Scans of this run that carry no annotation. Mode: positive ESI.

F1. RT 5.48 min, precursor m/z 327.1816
85.1004:54 91.0544:104 122.0950:69 133.1009:95 135.0589:43 135.1147:46 171.0096:50 199.0414:59 207.1710:111 209.1038:52 213.0528:61 227.0594:46 239.1631:46 263.1874:95 263.2415:56 269.1758:43 280.2083:78 289.7601:59 306.1284:80 310.1828:74 325.1918:43 327.1784:999

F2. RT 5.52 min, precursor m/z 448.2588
87.0274:90 148.0489:90 153.0541:87 159.1166:90 173.1334:108 192.0417:90 200.1588:90 207.1756:96 277.0004:105 311.2470:129 383.1548:99 401.1666:138 410.3163:99 418.1919:114 419.1839:438 420.1784:114 421.1322:111 428.3138:105 437.1887:570 444.1649:99 445.2866:90 448.2526:999

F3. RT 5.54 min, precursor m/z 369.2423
121.0645:999 122.0682:142 135.1151:241 147.0771:107 161.1467:86 173.0962:102 185.0257:97 189.1639:152 255.1727:91 267.1740:91 269.1888:583 270.1913:86 323.2328:158 327.1956:265 333.2185:89 345.2092:351 346.2047:120 347.2083:77 351.2263:183 352.2326:96 367.1979:87 369.2455:592

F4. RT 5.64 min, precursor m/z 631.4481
89.0601:55 199.1692:999 200.1730:110 613.4192:111 614.4179:48 631.4462:201

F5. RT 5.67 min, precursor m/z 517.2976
137.0605:30 161.1360:38 163.1480:31 182.1073:32 184.0695:67 195.0026:40 199.1604:33 203.1749:30 211.1494:35 238.1432:30 239.1655:32 315.2394:41 409.1106:31 445.2193:29 450.1191:34 469.3044:34 482.2701:62 483.3697:32 505.1526:29 509.3320:37 515.3655:59 517.2987:999

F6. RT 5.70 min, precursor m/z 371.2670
79.0561:135 83.0856:140 121.0644:999 135.0766:167 135.1179:135 147.0840:756 161.0927:313 162.0991:302 167.1030:167 173.0960:254 175.1089:167 238.1825:146 251.2046:162 252.2036:140 281.2433:184 319.2609:211 336.2371:276 345.2137:135 353.2488:551 354.2507:205 369.1562:167 371.2617:680

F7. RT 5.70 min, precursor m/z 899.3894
81.0679:86 143.0720:91 148.1190:88 195.1145:100 209.1179:108 229.0028:91 277.1580:94 335.1949:146 597.2863:123 657.3027:106 660.3026:108 748.8058:106 811.4257:86 820.6251:140 838.3816:88 839.3686:91 854.9984:88 874.2677:88 897.3032:103 897.4005:357 897.5679:100 899.3795:999

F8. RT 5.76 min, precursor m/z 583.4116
89.0597:69 126.0912:67 161.0985:47 190.0467:59 199.1684:68 201.1617:47 208.0590:46 227.1680:57 313.2698:64 314.2840:50 345.2337:48 422.3042:48 423.3131:53 440.3133:127 441.3192:108 458.3279:999 459.3266:357 521.2742:70 565.3999:86 581.2935:343 581.3956:52 583.4087:704

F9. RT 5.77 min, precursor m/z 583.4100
126.0913:111 147.1135:59 158.0795:48 171.1213:42 195.1477:52 208.0610:70 266.1625:40 313.2622:45 396.3293:54 397.3325:60 425.2620:40 440.3173:304 441.3195:100 458.3273:986 459.3279:396 460.3380:68 503.3994:66 521.2743:120 565.3983:41 566.4090:49 581.2947:129 583.4069:999

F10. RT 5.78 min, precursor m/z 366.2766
98.9835:77 135.1174:74 142.0239:65 167.0176:59 171.1336:50 184.9884:80 185.0237:65 207.0935:59 207.1659:77 241.1608:77 261.7856:53 276.2575:77 305.1714:65 307.1483:56 318.9068:85 320.2541:85 327.1977:168 329.2750:53 359.2264:82 364.2085:109 364.3118:77 366.2783:999

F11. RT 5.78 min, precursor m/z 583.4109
162.0568:106 190.0529:71 195.1462:77 197.1356:64 208.0617:172 371.2558:58 378.3139:60 396.3299:111 397.3336:78 401.1797:105 413.6722:54 422.3103:98 440.3351:145 441.3060:51 458.3269:999 459.3295:383 460.3235:60 461.2589:71 565.3979:128 581.2881:404 581.4009:81 583.4116:908

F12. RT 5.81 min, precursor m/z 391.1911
107.0880:60 135.0414:58 152.0599:63 157.0303:83 169.0624:68 197.0580:78 211.1529:58 219.1339:78 225.0560:55 231.0336:53 279.0643:198 280.0628:125 297.2570:65 313.1584:58 326.2500:105 335.1315:305 336.1328:148 349.1521:55 359.0232:85 376.2606:60 389.2990:73 391.1912:999

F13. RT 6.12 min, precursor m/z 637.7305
89.0592:498 109.1021:193 133.0847:999 166.0917:272 177.1119:389 221.1397:310 247.2063:242 254.1364:171 265.1699:182 289.1902:152 291.2305:166 311.2011:204 407.1977:264 451.2187:171 460.2755:220 496.2477:185 632.0466:294 634.9119:289 635.3212:212 635.9283:250 636.0674:253 637.7277:580

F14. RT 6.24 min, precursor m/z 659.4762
89.0592:75 133.0855:92 227.2006:999 228.2039:141 641.4481:87 659.4763:144

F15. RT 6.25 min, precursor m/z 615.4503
89.0594:50 133.0856:62 227.2002:999 228.2040:144 597.4219:141 598.4246:42 615.4500:152

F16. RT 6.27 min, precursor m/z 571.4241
133.0856:53 227.2005:999 228.2042:160 553.3944:221 554.3974:76 571.4243:157

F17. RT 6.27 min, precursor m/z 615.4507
89.0593:50 133.0854:67 227.2006:999 228.2039:150 597.4207:125 598.4244:44 615.4512:126

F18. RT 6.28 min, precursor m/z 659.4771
89.0600:66 133.0848:68 227.2012:999 228.2043:116 641.4477:115 659.4771:177

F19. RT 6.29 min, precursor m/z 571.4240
89.0587:53 133.0855:51 227.2003:999 228.2040:170 553.3944:155 554.3973:56 571.4252:88

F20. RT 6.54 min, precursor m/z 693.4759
89.0583:92 115.0726:42 133.0957:73 145.1009:58 158.9133:41 165.1271:39 227.1988:66 269.1891:40 321.2484:40 323.2518:48 325.2793:42 326.2685:42 330.7343:48 499.2845:61 577.3423:68 682.4334:49 690.4800:87 691.0007:42 691.3549:40 691.4123:65 691.5494:41 693.4759:999

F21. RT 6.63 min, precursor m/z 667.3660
124.0787:55 133.0972:48 199.1690:38 221.1432:53 232.1313:52 253.2213:71 309.1920:38 367.2664:66 368.2665:38 427.2810:50 487.2982:89 488.3092:109 547.3223:215 605.3708:61 607.3500:148 608.3339:52 609.3490:61 651.4532:40 664.4268:108 665.3744:219 665.4529:47 667.3673:999

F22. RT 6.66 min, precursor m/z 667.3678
133.0857:50 166.0926:28 221.1443:28 228.2113:36 325.2705:22 327.2119:26 352.7615:23 427.2868:32 487.3096:52 547.2859:25 547.3233:125 548.3185:38 607.3517:88 608.3475:62 656.3737:22 663.4783:43 664.3831:67 664.4689:120 665.3473:52 665.3934:131 665.4772:26 667.3679:999

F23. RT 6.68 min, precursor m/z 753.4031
133.0880:46 157.1233:49 177.1119:43 190.1291:39 307.2677:34 453.2961:44 511.3453:38 513.3327:48 573.3344:48 631.3721:34 633.3651:93 634.3596:57 691.3972:32 693.3787:150 694.3743:63 696.3931:35 749.4637:232 750.4606:233 751.3724:70 751.4216:244 751.4800:215 753.4092:999

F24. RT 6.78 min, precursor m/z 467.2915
85.0666:19 89.0596:91 107.0864:18 109.1032:29 133.0853:46 151.0749:28 175.0386:18 177.1076:23 193.1418:24 193.2022:23 199.1284:27 218.1006:19 227.2013:439 228.2016:47 254.1386:19 255.2347:374 256.2371:27 345.2105:25 431.3590:26 465.3217:24 465.3749:18 467.2932:999

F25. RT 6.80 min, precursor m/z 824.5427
255.2338:31 256.2353:20 595.3259:22 820.5910:12 821.5861:14 822.5682:14 824.5440:999

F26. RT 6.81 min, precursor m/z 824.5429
255.2279:13 256.2344:15 257.2377:19 595.3295:29 820.5898:20 821.5551:14 824.5441:999

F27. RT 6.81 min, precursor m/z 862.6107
89.0591:89 133.0833:43 255.2321:999 256.2361:238 845.5844:44 862.6124:517

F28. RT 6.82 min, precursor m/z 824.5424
133.0856:17 255.2334:33 256.2329:18 595.3303:37 820.5870:32 824.5425:999

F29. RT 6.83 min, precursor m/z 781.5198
779.5140:999 781.5208:106

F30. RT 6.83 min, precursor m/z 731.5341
89.0598:67 133.0841:50 255.2320:999 256.2357:147 713.5034:107 714.5110:43 731.5350:327

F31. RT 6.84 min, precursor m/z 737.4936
735.4869:999 737.4920:105

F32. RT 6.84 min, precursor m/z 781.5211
779.5135:999 781.5200:104

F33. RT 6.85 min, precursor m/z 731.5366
89.0592:47 133.0851:64 255.2316:999 256.2343:186 713.5037:116 714.5076:47 731.5356:351

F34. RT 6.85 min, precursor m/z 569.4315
126.0894:63 195.1516:44 426.3344:122 444.3484:999 445.3509:313 446.3578:46 551.4202:94 569.4297:690

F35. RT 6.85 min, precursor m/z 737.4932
735.4870:999 737.4910:115

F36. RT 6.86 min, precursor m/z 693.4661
691.4604:999 693.4669:109

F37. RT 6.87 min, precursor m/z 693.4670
691.4614:999 693.4673:100

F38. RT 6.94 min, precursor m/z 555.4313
255.2317:999 256.2358:162 537.4001:180 553.3370:49 555.4333:48

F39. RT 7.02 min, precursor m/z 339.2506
86.0949:75 123.1147:46 147.1174:110 149.1354:72 150.0725:55 170.0917:61 183.0201:110 252.9820:92 261.2530:49 262.7629:92 264.2798:81 272.8924:61 294.2733:95 339.2491:999

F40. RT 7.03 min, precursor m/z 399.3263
81.0723:522 123.1204:462 127.1110:418 137.1249:507 147.1159:477 158.1067:448 159.1147:448 169.1021:403 173.0974:492 173.1289:448 175.1081:597 188.1185:567 189.1757:462 201.1316:403 219.2045:492 227.1314:432 245.2282:910 255.1307:731 308.2902:627 366.3044:403 381.3163:999 397.3182:418

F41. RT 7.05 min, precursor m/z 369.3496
103.1240:79 123.1177:107 133.1008:201 135.1195:85 147.1191:280 160.1224:79 161.1291:76 203.1794:85 217.1940:110 233.2264:152 248.1612:70 257.2267:70 259.2406:140 283.0240:85 287.2729:94 306.7625:97 343.1682:73 352.3755:85 358.2741:76 367.3672:140 367.4058:73 369.3545:999

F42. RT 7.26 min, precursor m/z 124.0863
79.0516:23 124.0863:999

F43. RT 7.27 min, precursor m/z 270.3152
96.0813:103 97.0642:103 102.0882:83 138.0602:107 151.1509:123 158.1523:103 211.9374:95 212.1528:79 228.2285:535 230.1601:63 270.3175:999

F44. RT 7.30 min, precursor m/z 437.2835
81.0678:46 97.0984:42 98.9854:168 116.9929:50 132.8461:36 174.0665:38 178.1315:67 181.1084:36 183.0424:52 199.1452:44 222.1468:77 231.0061:54 240.1615:69 270.2411:59 315.2861:63 377.2661:212 378.2628:83 403.3282:38 417.3954:48 435.2137:42 435.3096:182 437.2887:999

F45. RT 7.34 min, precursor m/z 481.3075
83.0880:30 85.1025:24 89.0596:94 133.0836:174 134.0904:28 155.0972:32 177.1100:68 221.1379:23 242.2824:25 265.1589:24 283.2618:549 284.2660:95 479.2904:26 479.3432:43 481.3063:999

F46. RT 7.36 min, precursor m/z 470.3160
89.0574:54 95.0843:60 137.1348:64 144.0788:146 177.1107:58 204.0312:84 216.1039:50 257.2327:82 282.7215:54 283.1934:66 283.2630:999 286.2417:78 333.1841:48 351.1952:54 352.2175:48 353.3221:48 383.1451:56 421.2433:62 433.3765:74 468.2393:50 468.4974:94 470.3139:433

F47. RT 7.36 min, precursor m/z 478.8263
85.1025:41 89.0575:128 95.0799:47 99.0444:55 144.0856:69 151.0826:42 166.0897:52 171.1436:45 177.1180:44 177.1706:57 203.1433:45 212.2367:47 230.2075:44 239.2333:79 279.1847:41 283.1167:50 283.2655:999 284.2649:169 373.2489:52

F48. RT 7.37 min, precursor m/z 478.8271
89.0618:195 98.9858:152 133.0838:247 153.1264:179 157.1196:163 169.1179:195 187.0415:163 206.1434:231 221.1302:179 239.0373:142 239.2391:358 255.2332:442 256.2448:152 283.2623:999 284.2658:368 319.3057:195 345.1243:152 350.2872:147 351.2039:174 441.3694:179 459.3926:168 471.3167:142

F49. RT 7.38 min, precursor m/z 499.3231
89.0608:21 93.0696:42 95.0863:21 102.0705:24 133.0853:19 163.0850:20 171.1385:20 174.1358:22 203.1286:22 205.1954:37 249.1490:24 250.2482:25 254.1440:28 279.2113:24 283.2672:34 291.8363:21 417.9597:30 440.2955:21 441.3234:24 496.8405:20 497.3685:22 499.3249:999

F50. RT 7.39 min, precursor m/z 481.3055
82.9450:65 117.0906:52 138.0663:59 203.0818:52 221.2225:78 227.1762:63 246.1061:52 254.1404:65 255.2310:163 284.2816:81 329.2371:57 365.2204:72 371.3344:115 426.3565:52 443.3485:50 454.3646:57 457.3243:57 457.4955:61 471.3812:72 479.3445:239 479.3812:54 481.3113:999

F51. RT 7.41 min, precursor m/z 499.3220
108.0857:40 133.0851:31 135.1188:32 143.0844:27 157.1258:37 165.1674:30 167.1371:23 182.0187:25 216.0992:31 248.8301:30 269.2758:37 273.1549:28 289.2146:23 305.1768:36 437.3367:27 438.3648:35 496.2972:32 496.8423:34 497.2851:53 497.3473:38 497.3973:28 499.3239:999

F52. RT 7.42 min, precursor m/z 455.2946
115.0534:43 125.0945:59 135.1168:47 145.1003:41 171.1343:49 175.1486:77 177.1585:47 203.1752:40 205.1561:56 215.1796:43 281.9117:49 283.2378:49 305.2902:54 335.3321:47 350.1696:49 354.3328:99 409.3476:50 433.7329:43 437.3512:43 439.2752:47 453.3874:41 455.2973:999

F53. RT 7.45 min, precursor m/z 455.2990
141.0874:33 147.1227:61 171.0966:31 185.1327:39 189.0750:43 194.0999:36 256.2076:34 286.9369:27 299.7983:39 308.2645:34 353.2257:40 399.2737:31 411.3619:55 431.2251:33 436.3648:39 452.3091:40 452.4276:27 452.5171:27 453.2700:48 453.3109:106 455.2975:999

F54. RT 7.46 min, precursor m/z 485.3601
111.0788:45 124.1178:35 133.0899:62 155.0957:55 161.1355:35 163.1473:40 165.1702:38 177.1146:57 187.1543:43 211.0282:62 215.1192:47 239.2098:29 310.2811:48 336.3148:45 386.3076:38 410.3550:57 427.3568:212 451.3563:28 482.2911:36 483.3286:57 483.3928:67 485.3577:999

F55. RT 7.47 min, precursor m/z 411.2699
80.9474:63 95.0872:73 119.0910:61 123.0404:47 137.0062:54 137.1340:75 159.1161:45 171.0834:47 191.1827:52 203.1791:145 205.1818:54 241.1911:54 245.1889:63 252.0976:52 257.0418:40 271.2060:68 275.2467:59 338.0794:54 393.4060:59 394.3284:49 409.3397:94 411.2723:999

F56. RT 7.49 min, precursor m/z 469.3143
85.0478:8 123.1157:9 152.1088:8 164.0839:7 166.9592:9 189.1681:8 238.0780:9 245.1373:7 257.2330:9 289.2920:12 290.3052:9 309.2816:16 319.1797:10 417.3366:10 419.2296:8 427.3590:11 438.3284:9 463.7495:8 467.2531:11 467.3192:8 467.4143:8 469.3153:999

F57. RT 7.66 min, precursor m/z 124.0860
96.0454:29 106.0275:19 107.0607:20 124.0869:999

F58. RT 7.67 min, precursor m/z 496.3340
85.0972:100 111.1132:126 117.0925:75 149.1358:66 151.0793:87 151.1454:68 175.1421:68 188.1024:100 194.1606:63 200.1439:63 214.1211:75 226.1874:68 279.1823:70 283.1685:78 367.2065:68 478.4089:78 485.3359:231 487.3653:95 494.5270:70 494.5619:214 494.8099:75 496.3299:999

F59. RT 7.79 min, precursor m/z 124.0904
83.0590:40 84.0536:25 124.0870:999

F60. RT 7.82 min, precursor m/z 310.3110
83.0833:76 95.0835:82 98.1041:95 114.0934:101 121.1032:111 123.1137:79 125.0973:123 164.1485:73 167.0691:73 167.1395:82 186.8808:54 200.1586:66 221.2236:82 251.2367:92 268.3050:57 271.2652:98 275.2583:79 275.2810:98 291.2657:82 293.2902:114 310.3076:999

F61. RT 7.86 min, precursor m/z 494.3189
81.0675:72 89.0611:113 109.0991:64 124.0770:69 133.0870:133 134.0848:109 143.0982:64 171.1374:249 177.0997:133 178.1261:86 199.1325:99 199.1703:79 210.9572:62 212.9859:72 227.2081:59 232.1821:67 297.2777:202 311.2956:999 312.3018:197 313.3049:160 492.5096:69 494.3207:143

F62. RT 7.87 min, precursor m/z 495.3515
82.0767:43 89.0599:207 102.0703:44 131.0658:53 133.0869:249 171.1360:44 177.1131:254 199.1252:55 221.1357:77 265.1603:49 298.2818:61 311.2956:999 312.2957:225 313.3111:42 327.2094:55 451.3105:41

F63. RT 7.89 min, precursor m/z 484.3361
81.0708:51 97.1019:56 102.0664:66 111.1189:66 115.1067:62 127.1127:97 127.1469:66 133.0834:135 144.0776:60 173.0263:71 188.1005:66 211.0679:66 219.1239:77 279.1866:51 289.2458:51 311.2553:69 311.2971:999 312.2984:214 313.2906:51 372.2573:51 419.2902:52 481.3490:66

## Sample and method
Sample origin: Homo sapiens
MS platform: maXis impact HD
Study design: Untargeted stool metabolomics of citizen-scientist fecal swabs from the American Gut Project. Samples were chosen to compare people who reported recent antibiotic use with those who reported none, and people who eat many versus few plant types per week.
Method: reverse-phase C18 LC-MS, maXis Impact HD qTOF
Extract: 90% ethanol-water
Material: stool (fecal swab)
Dataset: American Gut Phase 1 - Metabolomics
